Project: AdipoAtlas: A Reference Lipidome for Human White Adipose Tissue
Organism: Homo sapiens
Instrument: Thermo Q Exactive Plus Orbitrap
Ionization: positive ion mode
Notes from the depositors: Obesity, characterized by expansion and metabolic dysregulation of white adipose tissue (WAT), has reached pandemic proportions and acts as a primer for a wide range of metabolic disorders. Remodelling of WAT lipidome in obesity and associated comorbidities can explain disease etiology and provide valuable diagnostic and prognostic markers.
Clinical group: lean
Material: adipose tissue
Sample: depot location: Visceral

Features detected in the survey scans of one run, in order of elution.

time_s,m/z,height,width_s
1460,102.092,3.6e6,5
1460,199.189,1.8e6,21
1461,141.000,5.8e6,4
1461,149.023,3.1e6,4
1461,114.092,1.6e6,7
1462,888.801,3.6e6,11
1462,810.754,1.1e6,19
1462,146.980,1.6e6,4
1462,952.832,1.0e6,10
1463,200.074,7.3e5,385
1463,889.804,2.3e6,11
1463,864.791,1.3e6,10
1464,102.092,3.3e6,7
1464,953.835,6.7e5,10
1464,141.000,5.7e6,2
1464,177.055,3.3e6,34
1465,836.769,4.0e6,17
1465,212.074,2.5e6,7
1465,927.819,1.8e6,20
1465,893.756,1.5e6,13
1465,957.787,5.5e5,12
1465,149.023,2.7e6,7
1465,214.095,1.8e6,7
1465,931.772,1.4e6,11
1466,867.740,3.0e6,10
1466,883.714,8.5e5,10
1467,160.023,9.8e5,7
1467,430.914,8.3e5,22
1468,114.092,1.6e6,5
1468,212.074,2.4e6,4
1468,841.725,1.6e6,12
1470,114.092,1.7e6,12
1471,226.951,4.2e6,22
1471,216.923,9.4e5,19
1471,252.045,5.4e5,10
1471,236.071,3.1e6,13
1471,158.964,1.1e6,23
1471,160.023,8.8e5,4
1471,288.922,7.6e5,22
1472,149.023,3.0e6,9
1472,214.095,1.7e6,11
1472,146.980,1.7e6,27
1472,118.065,1.6e6,8
1473,362.926,9.0e5,21
1475,212.074,2.4e6,6
1475,923.745,1.8e6,9
1475,100.311,6.6e5,4
1476,159.011,3.4e6,24
1476,214.085,2.7e6,13
1476,119.086,6.2e5,300
1477,100.423,1.1e6,4
1477,909.778,1.5e6,11
1477,911.785,9.0e5,11
1478,216.096,1.7e6,484
1479,100.423,1.5e6,2
1479,160.023,9.3e5,19
1480,910.781,1.6e6,11
1480,930.847,1.2e6,13
1480,100.312,3.4e6,9
1480,883.762,2.5e6,15
1480,898.733,1.4e6,18
1480,603.534,1.0e6,9
1480,876.845,6.3e5,4
1480,100.535,6.3e5,10
1482,215.089,2.3e6,232
1482,897.730,2.5e6,17
1482,100.422,7.6e5,9
1482,908.836,5.9e5,8
1483,928.832,4.2e6,11
1483,577.519,1.9e6,12
1483,899.737,5.4e5,15
1484,159.011,3.1e6,9
1485,578.522,5.6e5,13
1486,949.743,7.7e5,9
1488,853.794,1.9e6,11
1489,118.065,1.8e6,4
1490,199.189,1.8e6,23
1490,114.092,1.4e6,9
1490,125.986,7.3e5,68
1490,159.011,3.0e6,4
1490,214.084,2.0e6,9
1491,827.779,1.9e6,10
1491,551.503,6.9e5,18
1492,871.714,1.3e6,13
1492,149.023,2.7e6,16
1492,118.065,1.5e6,3
1492,114.092,1.5e6,4
1492,826.776,1.2e6,10
1492,828.783,9.1e5,10
1493,214.095,2.0e6,19
1493,159.030,1.2e6,5
1494,149.023,2.6e6,3
1494,214.084,2.2e6,8
1495,102.092,4.1e6,7
1495,864.801,2.2e6,20
1495,829.725,1.6e6,9
1497,118.065,1.9e6,7
1497,149.023,2.7e6,4
1497,114.092,1.8e6,5
1497,916.832,7.1e5,10
1498,146.980,1.9e6,8
1499,215.087,1.1e6,226
1500,158.964,9.9e5,13
1500,838.785,5.4e5,12
1501,118.065,1.7e6,2
1502,177.055,3.4e6,35
1502,214.095,1.6e6,20
1502,233.112,5.6e5,328
1503,890.816,2.5e6,21
1503,895.772,1.7e6,15
1504,146.980,1.8e6,4
1504,118.065,1.7e6,6
1504,911.746,6.3e5,11
1505,223.096,1.8e6,79
1505,160.023,8.8e5,3
1505,125.986,6.4e5,11
1506,149.023,2.9e6,9
1506,121.123,2.1e6,57
1506,199.189,1.8e6,5
1506,869.756,1.2e6,20
1507,214.084,2.1e6,11
1507,159.030,1.3e6,4
1507,102.128,8.1e5,160
1508,144.982,4.1e6,23
1509,870.759,6.9e5,20
1509,159.030,1.4e6,13
1510,149.023,3.0e6,5
1510,189.097,8.9e5,104
1510,146.980,1.9e6,5
1510,118.065,1.6e6,5
1512,284.295,6.3e5,160
1513,212.074,2.6e6,44
1513,591.496,6.0e5,22
1514,149.023,3.1e6,9
1514,160.023,9.4e5,11
1514,158.964,1.2e6,18
1516,118.065,1.7e6,5
1516,952.780,7.3e5,10
1516,114.092,1.6e6,8
1518,102.092,3.0e6,3
1518,159.011,3.3e6,40
1518,146.980,1.9e6,9
1519,935.803,3.0e6,11
1519,931.851,2.8e6,14
1519,118.065,1.6e6,5
1519,951.777,1.1e6,11
1519,125.986,7.7e5,18
1519,199.189,1.8e6,15
1520,118.065,1.6e6,2
1520,930.847,4.2e6,12
1520,102.092,2.7e6,3
1521,932.857,9.1e5,16
1521,212.074,2.6e6,5
1522,214.084,2.2e6,6
1522,214.095,2.0e6,15
1522,114.092,1.6e6,3
1522,199.189,1.7e6,4
1523,910.791,4.8e6,16
1523,927.768,5.8e5,14
1523,925.761,2.3e6,15
1524,103.956,7.0e5,38
1525,149.023,2.9e6,6
1525,118.065,1.7e6,7
1526,100.536,8.9e5,7
1526,146.980,1.9e6,3
1526,911.794,1.6e6,16
1526,926.764,1.5e6,15
1529,102.092,2.8e6,8
1530,149.023,2.8e6,4
1530,160.023,1.0e6,21
1531,118.065,1.5e6,4
1533,114.092,1.7e6,9
1533,883.772,5.3e6,13
1533,146.980,1.9e6,7
1534,144.982,4.4e6,39
1534,159.011,3.0e6,2
1534,900.749,9.4e5,15
1534,212.074,2.6e6,6
1534,217.089,1.6e6,434
1535,149.023,2.9e6,20
1535,114.092,1.5e6,3
1535,159.011,3.2e6,11
1535,884.775,3.0e6,14
1535,118.065,1.8e6,14
1536,189.097,8.3e5,33
1537,899.745,1.7e6,13
1537,164.013,9.2e5,101
1538,102.092,3.9e6,12
1538,852.801,2.0e6,12
1538,146.980,2.1e6,11
1538,857.756,1.3e6,11
1540,159.030,1.5e6,10
1540,199.189,1.8e6,14
1540,114.092,1.7e6,11
1540,216.923,1.1e6,49
1540,858.760,7.0e5,12
1543,158.964,1.2e6,19
1546,114.092,1.7e6,13
1546,216.923,1.1e6,8
1547,146.980,2.0e6,5
1548,214.095,1.7e6,8
1548,145.017,8.5e5,48
1549,141.000,5.8e6,4
1552,159.030,1.2e6,4
1552,199.189,1.7e6,3
1553,214.095,1.9e6,12
1554,199.189,1.7e6,3
1554,294.939,5.8e5,157
1555,214.084,2.5e6,18
1557,144.982,4.2e6,7
1557,121.123,2.0e6,26
1559,159.030,1.5e6,4
1559,158.154,9.9e5,26
1559,199.189,1.8e6,27
1559,216.923,1.2e6,30
1560,226.951,5.0e6,76
1560,158.964,1.1e6,5
1563,118.065,1.7e6,9
1564,146.980,2.2e6,15
1564,103.956,8.4e5,59
1565,214.095,1.9e6,16
1565,223.096,1.7e6,6
1567,146.980,2.0e6,2
1567,160.023,1.1e6,5
1567,149.023,3.1e6,20
1568,159.011,3.2e6,21
1568,121.123,1.9e6,18
1569,159.030,1.5e6,6
1570,214.085,2.1e6,10
1570,158.964,1.1e6,13
1571,214.084,2.4e6,24
1572,146.980,2.2e6,11
1573,145.017,9.6e5,16
1574,937.819,1.5e6,13
1574,953.793,6.2e5,13
1574,932.863,1.4e6,13
1575,212.074,2.5e6,36
1576,146.980,2.3e6,5
1576,118.065,1.7e6,8
1577,102.092,2.6e6,8
1577,158.964,1.1e6,25
1579,907.851,1.1e6,16
1579,912.806,1.0e6,15
1579,212.074,2.6e6,5
1579,146.980,2.2e6,2
1580,223.096,1.8e6,20
1580,226.951,5.0e6,33
1580,214.085,2.3e6,6
1580,145.017,9.4e5,12
1581,906.848,1.7e6,16
1582,160.023,8.9e5,6
1584,216.923,1.2e6,42
1585,118.065,1.7e6,6
1585,911.803,1.7e6,14
1585,125.986,9.8e5,44
1585,927.777,7.7e5,15
1586,214.095,1.9e6,18
1587,159.030,1.3e6,4
1588,121.123,1.8e6,4
1590,118.065,1.6e6,2
1590,149.023,3.1e6,19
1590,102.092,2.7e6,8
1590,146.980,2.3e6,7
1590,160.023,9.3e5,4
1591,177.055,3.6e6,90
1591,223.096,1.7e6,8
1593,214.084,2.4e6,16
1594,159.011,3.2e6,60
1596,114.092,1.7e6,15
1597,212.074,2.6e6,39
1600,146.980,2.5e6,10
1601,118.065,1.7e6,11
1601,158.964,1.1e6,3
1602,223.096,1.7e6,6
1603,577.480,5.9e5,109
1603,125.986,9.6e5,15
1604,145.017,1.0e6,25
1604,214.095,1.9e6,18
1605,146.980,2.4e6,7
1605,214.084,2.1e6,9
1606,141.000,5.8e6,3
1607,158.964,1.1e6,10
1608,171.149,9.0e5,859
1608,223.096,1.7e6,10
1609,199.189,1.9e6,110
1610,141.000,5.7e6,4
1610,114.092,1.7e6,14
1612,146.980,2.5e6,8
1612,189.097,8.8e5,70
1613,163.028,5.9e5,121
1613,214.085,2.1e6,11
1613,159.030,1.3e6,5
1614,226.951,5.2e6,34
1614,177.055,3.5e6,46
1615,103.956,8.4e5,36
1615,102.092,3.1e6,23
1615,164.013,9.9e5,40
1616,158.154,9.9e5,59
1616,118.065,1.8e6,25
1616,223.096,1.7e6,3
1618,146.980,2.3e6,2
1619,158.964,1.2e6,9
1620,149.023,3.1e6,36
1620,223.096,1.9e6,3
1621,214.095,1.6e6,13
1622,146.980,2.5e6,5
1622,125.986,1.2e6,17
1623,223.096,1.8e6,29
1623,159.030,1.3e6,9
1623,158.964,1.1e6,14
1624,121.123,1.9e6,48
1625,141.000,5.2e6,2
1626,214.085,2.4e6,13
1626,160.023,9.4e5,13
1626,324.207,6.5e5,651
1626,163.028,6.0e5,11
1628,171.138,6.7e5,167
1629,149.023,2.9e6,7
1629,118.065,1.7e6,12
1630,114.092,1.7e6,11
1631,214.095,1.5e6,11
1631,159.030,1.3e6,12
1632,166.011,5.4e5,81
1632,164.013,1.0e6,14
1633,189.097,7.5e5,9
1634,226.951,5.0e6,5
1634,216.923,1.1e6,20
1636,236.071,4.0e6,105
1636,149.023,3.0e6,4
1637,146.980,2.5e6,2
1638,145.017,1.1e6,9
1638,119.086,5.4e5,34
1638,149.023,3.0e6,13
1640,159.011,3.3e6,20
1640,146.980,2.6e6,4
1640,214.095,1.8e6,18
1640,118.065,1.7e6,5
1641,121.123,1.8e6,5
1642,216.923,1.1e6,8
1642,158.964,1.1e6,8
1643,212.074,2.6e6,31
1643,164.013,1.1e6,5
1643,591.496,8.9e5,109
1644,114.092,1.8e6,11
1644,121.123,1.9e6,9
1645,214.084,2.1e6,13
1646,102.092,3.5e6,6
1646,163.028,7.2e5,14
1647,114.092,1.7e6,9
1647,103.956,1.1e6,23
1647,498.901,6.1e5,160
1647,226.951,5.5e6,12
1647,362.926,1.2e6,158
1648,159.030,1.2e6,26
1648,430.914,1.2e6,158
1648,160.023,9.3e5,21
1648,102.128,9.3e5,99
1648,189.097,1.5e6,15
1649,145.017,2.1e6,6
1649,118.065,1.7e6,8
1649,170.066,1.6e6,5
1649,424.897,7.6e5,14
1649,102.092,2.9e6,13
1649,103.956,2.7e6,3
1649,164.921,6.7e5,11
1650,356.909,8.0e5,10
1650,194.118,6.3e5,9
1650,141.000,5.8e6,17
1650,125.986,4.6e6,4
1650,105.954,2.7e6,2
1650,288.922,2.2e6,13
1650,252.045,1.7e6,8
1650,220.935,1.5e6,17
1651,214.095,1.6e6,11
1651,418.880,7.6e5,4
1651,113.108,5.6e5,9
1651,171.186,8.5e5,5
1652,350.892,1.6e6,6
1652,152.947,9.0e5,16
1652,282.905,1.3e6,11
1652,223.085,1.1e6,8
1653,205.075,5.2e6,8
1653,123.965,4.2e6,3
1653,480.850,6.2e5,5
1654,300.915,6.1e5,11
1654,214.917,1.6e6,4
1655,163.028,4.5e6,10
1655,118.065,1.9e6,4
1655,412.863,8.3e5,10
1655,246.101,7.5e5,9
1655,183.044,5.7e5,5
1656,167.015,7.7e5,12
1656,214.917,2.5e6,6
1656,165.017,1.4e6,4
1656,274.975,1.0e6,9
1656,474.833,1.0e6,8
1656,292.985,8.3e5,9
1656,344.875,8.0e5,9
1656,404.933,5.8e5,7
1657,214.084,1.5e6,6
